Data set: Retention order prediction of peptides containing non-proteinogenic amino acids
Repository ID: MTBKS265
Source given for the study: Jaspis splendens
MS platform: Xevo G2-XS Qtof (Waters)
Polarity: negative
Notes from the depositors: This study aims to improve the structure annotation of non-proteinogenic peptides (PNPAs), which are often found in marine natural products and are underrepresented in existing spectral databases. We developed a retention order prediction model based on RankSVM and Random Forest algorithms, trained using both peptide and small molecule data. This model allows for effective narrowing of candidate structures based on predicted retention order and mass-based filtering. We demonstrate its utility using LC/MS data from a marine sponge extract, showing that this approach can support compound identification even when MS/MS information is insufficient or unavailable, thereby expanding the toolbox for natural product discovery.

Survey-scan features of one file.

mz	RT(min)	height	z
239.101	5.48	8.4e2	-
197.805	5.52	7.6e2	1
195.811	5.58	1.2e3	-
199.806	5.58	6.7e2	-
195.808	5.66	7.0e2	-
199.811	5.71	7.2e2	-
775.357	5.76	1.7e3	-
195.808	5.76	8.9e2	-
173.119	5.76	9.9e2	-
199.805	5.77	7.6e2	-
195.811	5.82	1.0e3	-
211.098	5.83	4.6e3	-
167.108	5.83	1.9e3	-
197.808	5.83	1.6e3	-
167.116	5.84	7.5e2	-
759.361	5.85	1.1e3	1
199.803	5.91	7.3e2	-
116.926	5.94	7.0e2	-
195.811	5.97	1.2e3	-
199.802	5.97	6.9e2	-
116.931	6.03	6.7e2	-
197.808	6.08	1.4e3	-
197.809	6.11	1.3e3	-
341.161	6.13	1.3e3	1
341.162	6.13	1.3e3	-
341.170	6.14	9.9e2	-
197.808	6.14	1.5e3	-
199.805	6.14	7.0e2	-
195.816	6.16	7.5e2	-
199.807	6.17	6.6e2	-
116.928	6.17	7.1e2	-
242.172	6.18	6.9e2	-
195.813	6.20	1.1e3	-
199.805	6.22	7.9e2	-
242.177	6.22	1.6e3	-
195.811	6.28	1.2e3	-
197.810	6.32	1.6e3	-
199.806	6.36	8.2e2	-
195.811	6.36	1.3e3	-
197.808	6.42	1.5e3	-
